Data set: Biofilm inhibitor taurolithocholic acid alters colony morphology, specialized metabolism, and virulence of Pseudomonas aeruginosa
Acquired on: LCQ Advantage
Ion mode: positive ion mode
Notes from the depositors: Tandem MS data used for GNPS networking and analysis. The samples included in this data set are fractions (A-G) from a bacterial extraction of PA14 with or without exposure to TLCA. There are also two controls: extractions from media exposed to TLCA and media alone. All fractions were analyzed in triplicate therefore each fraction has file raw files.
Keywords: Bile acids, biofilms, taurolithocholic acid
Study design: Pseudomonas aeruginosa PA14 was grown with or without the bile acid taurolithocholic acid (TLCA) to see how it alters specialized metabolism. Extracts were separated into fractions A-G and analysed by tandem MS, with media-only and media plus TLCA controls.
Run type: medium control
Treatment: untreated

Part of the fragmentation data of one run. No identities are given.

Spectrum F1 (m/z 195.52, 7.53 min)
mz,intensity
163.62,100
181.34,87
180.24,30
162.63,29
193.28,17
176.66,14
150.71,10
133.29,9
167.12,7
182.09,6
178.75,6
177.42,6
106.81,5
164.99,3
152.66,2

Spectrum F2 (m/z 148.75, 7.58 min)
mz,intensity
116.50,100
134.53,68
148.77,52
106.99,14
129.81,13
130.81,10
102.77,5
92.25,4
101.81,4

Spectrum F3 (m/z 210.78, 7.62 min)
mz,intensity
148.92,100
96.36,57
166.78,57
152.70,44
196.40,34
140.93,31
154.82,26
164.86,24
202.38,20
192.63,19
178.63,19
118.86,18
146.91,12
210.98,5

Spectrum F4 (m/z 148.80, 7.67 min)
mz,intensity
116.61,100
148.87,73
134.27,24
137.08,22
89.89,22
133.49,17
120.63,9
130.85,9
88.77,9
105.75,7
121.78,6
101.73,6
138.62,5
106.98,5
104.76,5
119.77,5
75.77,4
92.86,4
80.49,4
129.85,2

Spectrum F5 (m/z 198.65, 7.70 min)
mz,intensity
180.75,100
166.31,39
162.50,39
123.82,34
110.01,25
184.25,21
120.74,18
151.68,10
170.58,8
92.57,6
169.45,6
111.97,5
180.12,4

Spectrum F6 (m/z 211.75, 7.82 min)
mz,intensity
148.69,100
193.79,39
197.53,22
166.77,22
167.56,11
115.85,11
165.43,8
176.84,7
168.86,6
185.69,6
211.80,6
179.83,5
192.66,4
150.33,3

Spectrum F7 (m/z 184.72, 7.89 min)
mz,intensity
155.63,100
184.89,77
166.85,62
154.62,50
152.52,39
93.04,26
165.97,20
169.64,20
156.81,14
54.45,13
176.68,12
170.61,10
148.75,9
158.79,9
124.53,8
82.88,6
127.70,6
132.79,4

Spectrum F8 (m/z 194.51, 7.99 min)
mz,intensity
179.48,100
161.62,78
162.59,20
176.59,13
180.39,11
166.43,10
194.77,8
178.32,7
158.13,6
167.08,5
150.61,5
130.61,4
132.72,4
133.43,3
106.85,3

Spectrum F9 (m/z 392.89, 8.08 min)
mz,intensity
148.87,100
279.68,79
149.89,55
166.63,41
278.64,35
261.43,31
167.60,22
260.45,17
150.80,8
280.68,6
262.56,5
168.61,5
232.78,4
140.22,3
360.70,3
259.39,2
374.79,2
112.89,2
258.08,2

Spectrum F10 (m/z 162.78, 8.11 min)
mz,intensity
162.80,100
148.47,59
118.61,44
134.30,23
144.77,23
87.75,19
130.81,18
106.74,16
100.51,15
90.75,14
105.04,10
72.34,9
129.82,7
145.62,6
147.63,5
88.81,5
116.80,4
134.94,2

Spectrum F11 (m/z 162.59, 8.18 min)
mz,intensity
162.79,100
118.75,77
145.03,44
100.64,40
130.77,29
148.78,15
147.54,14
90.61,12
104.89,11
131.83,11
105.95,10
143.33,10
106.66,7
89.51,6
116.66,4
134.87,4
117.79,4

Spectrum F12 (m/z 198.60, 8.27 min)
mz,intensity
180.65,100
166.19,56
124.68,44
170.66,35
120.76,30
164.77,29
68.60,28
111.72,27
160.48,26
166.85,25
162.79,23
183.93,22
134.89,22
122.68,22
85.81,21
151.98,20
82.56,15
150.93,15
113.60,14
110.81,14
178.62,13
112.59,12
198.97,10
140.13,9
100.66,6

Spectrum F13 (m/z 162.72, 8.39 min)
mz,intensity
162.85,100
130.66,39
104.79,34
144.83,34
131.51,27
118.63,23
148.33,19
116.75,18
114.69,17
106.56,9
146.02,7
100.92,6
134.89,4

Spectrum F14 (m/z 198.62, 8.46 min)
mz,intensity
166.61,100
184.47,54
180.82,50
162.70,31
198.77,31
179.70,20
104.58,20
81.21,17
152.56,15
170.84,13
140.50,12
161.64,12
196.91,11
169.54,10
155.85,9
138.92,8
165.86,6
112.57,5
156.87,5
133.79,4
110.65,3
148.81,3

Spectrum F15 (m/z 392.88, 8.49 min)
mz,intensity
279.68,100
149.81,79
148.86,71
278.52,45
166.69,27
167.69,25
261.52,22
260.60,15
280.57,9
392.62,7
283.68,5
112.29,3
259.70,3
363.90,3
113.27,3
165.78,2
374.83,2
168.85,2
150.82,2

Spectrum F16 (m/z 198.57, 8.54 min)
mz,intensity
180.73,100
179.69,77
166.45,71
198.66,65
85.58,33
182.55,32
137.89,29
112.86,28
82.47,28
170.93,23
194.60,22
96.91,18
113.49,16
161.56,15
139.01,14
168.28,12
184.62,10
80.98,10
193.93,9
124.15,8
162.85,8
163.67,7
121.11,7

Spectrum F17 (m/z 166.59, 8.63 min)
mz,intensity
152.55,100
148.84,81
151.93,34
166.98,23
137.70,18
106.86,15
133.39,15
134.73,12
148.02,12
122.60,11
104.76,11
163.61,9
90.11,7
123.92,7
138.75,6
119.69,5
149.95,5
120.94,4
154.58,3

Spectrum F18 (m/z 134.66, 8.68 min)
mz,intensity
88.54,100
115.37,59
72.66,51
119.63,47
116.52,46
134.83,31
106.74,27
44.74,10
100.68,10
104.65,4
87.40,4
101.95,4

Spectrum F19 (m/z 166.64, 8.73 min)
mz,intensity
148.82,100
166.61,63
134.63,57
152.45,45
133.42,45
104.72,35
148.15,29
138.56,23
69.97,19
105.86,13
150.06,5

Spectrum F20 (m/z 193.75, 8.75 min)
mz,intensity
179.47,100
161.58,51
160.95,13
193.56,12
175.98,9
178.27,6
181.39,6
175.37,5
101.71,4
137.55,4
173.66,4
164.56,4
59.93,3
116.65,3
151.70,3
122.68,3
104.67,2
112.54,2

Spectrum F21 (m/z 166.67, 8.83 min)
mz,intensity
152.58,100
148.67,56
104.72,36
106.79,23
166.87,23
94.85,15
151.40,15
120.34,13
133.65,12
134.41,12
104.03,10
122.60,7
138.87,6
80.71,5

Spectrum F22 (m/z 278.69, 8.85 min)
mz,intensity
204.50,100
166.66,57
260.55,29
142.60,21
148.70,18
232.69,14
245.96,11
214.82,11
215.52,10
218.84,6
237.02,6
202.56,5

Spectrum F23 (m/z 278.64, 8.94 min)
mz,intensity
148.81,100
204.45,64
234.19,25
166.61,19
99.34,15
259.96,13
242.65,11
222.51,10
231.81,9
264.16,6
138.75,5
218.41,4

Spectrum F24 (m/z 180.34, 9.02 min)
mz,intensity
162.59,100
149.33,57
180.56,19
94.69,16
152.46,11
148.58,9
164.99,6
135.40,6
137.83,6
109.02,4

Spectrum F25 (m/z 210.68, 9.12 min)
mz,intensity
148.86,100
210.83,95
166.89,91
182.54,53
192.54,40
147.18,40
178.71,39
177.65,17
194.95,16
164.78,13
110.56,7
177.03,7
208.90,7
200.52,5
179.52,4

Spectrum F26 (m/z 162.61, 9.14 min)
mz,intensity
106.60,100
162.83,78
88.62,35
148.70,32
130.66,26
134.59,23
145.83,22
144.42,22
131.48,22
145.07,20
104.52,19
118.57,18
107.71,13
147.20,12
86.92,7
147.89,5
160.34,3

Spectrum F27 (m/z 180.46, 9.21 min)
mz,intensity
162.65,100
122.78,37
180.72,30
149.16,23
147.58,22
104.85,16
138.79,16
134.82,15
145.53,10
98.81,10
95.69,9
165.47,7
161.74,5
150.85,4

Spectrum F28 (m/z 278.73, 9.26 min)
mz,intensity
204.44,100
148.65,58
256.08,22
249.92,18
219.14,17
166.76,15
278.88,13
231.49,10
232.69,9
164.77,6
235.42,6
195.29,6
233.92,5
222.24,5
246.75,4
223.01,4

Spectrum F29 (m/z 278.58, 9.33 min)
mz,intensity
204.40,100
260.71,56
148.93,30
242.77,27
142.63,25
222.81,23
263.87,22
216.58,18
248.65,17
166.07,17
162.69,11
166.72,9
250.42,8
232.63,4

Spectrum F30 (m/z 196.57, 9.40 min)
mz,intensity
163.57,100
181.41,50
168.84,16
196.94,13
178.55,10
180.65,5
70.92,4
162.74,4
112.83,3
160.69,2
182.52,2
109.07,2

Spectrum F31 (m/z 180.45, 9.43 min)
mz,intensity
162.80,100
180.60,48
149.25,31
133.42,29
165.44,28
122.56,24
161.51,13
104.65,10
164.43,10
138.68,10
152.69,9
115.99,7
105.77,5

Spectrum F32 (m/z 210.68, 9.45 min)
mz,intensity
148.77,100
192.70,80
210.97,77
166.76,64
209.16,37
85.78,31
183.08,31
170.42,30
182.39,30
136.73,26
193.79,22
184.78,19
178.63,18
93.88,17
180.22,15
132.87,15
189.55,14
197.36,13
131.00,8
149.48,8

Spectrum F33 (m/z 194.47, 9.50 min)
mz,intensity
179.43,100
161.57,87
176.62,23
180.64,11
162.64,8
166.91,8
178.48,4
147.49,4
132.44,4

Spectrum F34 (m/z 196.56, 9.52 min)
mz,intensity
163.53,100
181.28,61
178.65,9
112.79,8
182.36,7
164.72,7
123.07,4
148.78,3
183.68,2

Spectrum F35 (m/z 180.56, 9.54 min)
mz,intensity
162.70,100
148.57,55
180.65,44
152.74,37
122.17,19
105.74,18
104.66,13
149.51,12
120.61,10
147.43,6
133.40,5
166.54,5
110.73,4

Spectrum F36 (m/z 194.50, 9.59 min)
mz,intensity
161.58,100
179.58,97
166.81,15
176.94,9
194.89,7
165.17,6
180.60,5
162.65,5
178.43,3
89.11,3

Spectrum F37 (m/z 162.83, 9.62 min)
mz,intensity
148.51,100
162.83,70
118.55,54
106.67,45
84.70,26
58.48,23
131.09,22
133.70,20
144.64,19
136.13,19
104.73,17
140.23,16
134.90,14
149.71,9
147.41,8
120.87,7
131.75,6
100.89,6
88.95,4
115.41,4

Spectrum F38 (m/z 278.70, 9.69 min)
mz,intensity
204.40,100
203.46,59
278.47,40
260.97,37
148.74,25
166.59,22
263.57,12
216.41,10
109.87,8
267.96,8
224.47,8
167.61,8
249.67,7
232.94,5
250.63,5
168.29,4
214.82,4

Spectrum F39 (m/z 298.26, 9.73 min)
mz,intensity
283.38,100
276.33,83
267.77,50
298.06,43
284.53,42
226.88,41
288.78,41
172.65,33
194.70,17
146.56,8
253.81,5

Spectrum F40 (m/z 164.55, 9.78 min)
mz,intensity
150.41,100
132.68,77
149.65,66
133.56,42
131.57,37
117.69,22
146.72,15
120.52,15
134.77,14
152.77,12
106.04,11
118.86,10
121.42,9
123.07,8
100.46,7
153.68,7
136.21,5
164.94,4
137.56,4

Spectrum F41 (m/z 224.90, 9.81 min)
mz,intensity
181.00,100
206.71,84
168.64,43
189.13,35
195.53,23
224.97,22
177.60,22
178.59,18
192.93,18
196.60,16
140.47,14
207.61,11
222.55,5

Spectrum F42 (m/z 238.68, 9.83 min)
mz,intensity
162.70,100
178.88,50
220.74,23
157.88,18
186.76,17
122.70,17
209.30,15
209.98,14
176.70,12
135.65,7
238.28,5
206.84,2

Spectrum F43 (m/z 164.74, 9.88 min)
mz,intensity
132.59,100
150.55,66
164.75,57
148.73,42
133.70,26
149.57,22
131.38,18
136.63,15
135.58,12
106.64,9
120.48,8
146.88,8
119.22,7
104.72,6
89.44,5
126.68,3

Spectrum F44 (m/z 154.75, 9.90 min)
mz,intensity
136.72,100
122.88,50
140.45,45
98.64,27
108.71,17
82.89,15
133.62,10
155.02,7
112.98,7
126.46,5

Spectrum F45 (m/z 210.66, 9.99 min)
mz,intensity
148.67,100
192.64,68
166.92,19
150.93,19
163.37,16
188.19,15
196.84,13
177.59,12
155.09,11
185.73,10
183.11,10
114.67,8
181.28,8
121.67,6
126.66,5
210.74,5
152.47,4

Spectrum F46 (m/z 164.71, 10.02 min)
mz,intensity
132.56,100
150.53,32
131.75,25
120.71,13
163.01,12
149.49,11
133.60,11
134.71,10
136.97,9
145.89,8
107.66,7
116.70,7
106.77,7
128.63,6
164.49,5
146.92,5
135.81,5
138.29,4
105.66,4

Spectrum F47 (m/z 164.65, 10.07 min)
mz,intensity
150.52,100
132.61,99
149.64,96
133.45,85
131.72,64
120.63,44
164.63,30
122.69,22
118.49,22
130.93,19
134.22,13
100.61,12
88.81,11
80.61,11
115.30,7
119.62,6

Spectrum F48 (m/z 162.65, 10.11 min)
mz,intensity
162.62,100
104.82,96
144.79,62
80.78,62
148.60,51
106.87,46
118.66,42
88.67,32
129.62,30
100.72,29
143.93,20
131.65,18
160.48,18
130.72,16
147.42,15
132.88,12
128.66,11
134.79,5

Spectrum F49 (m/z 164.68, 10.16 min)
mz,intensity
150.53,100
132.62,85
149.65,63
164.90,42
120.62,38
133.46,30
131.61,25
104.30,19
89.55,13
136.49,7
108.57,6
138.40,5
101.19,5
105.74,3
104.92,2

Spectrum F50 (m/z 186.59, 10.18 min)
mz,intensity
168.97,100
168.27,42
153.84,28
130.93,26
154.87,21
158.34,20
157.60,19
169.60,18
172.54,16
171.54,15
140.74,15
186.74,9
141.59,7
156.58,6

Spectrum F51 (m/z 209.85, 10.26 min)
mz,intensity
177.62,100
194.92,54
165.83,48
192.05,40
138.45,37
190.76,33
162.83,30
110.81,21
108.59,17
163.73,11
174.50,10
192.68,9
175.11,6
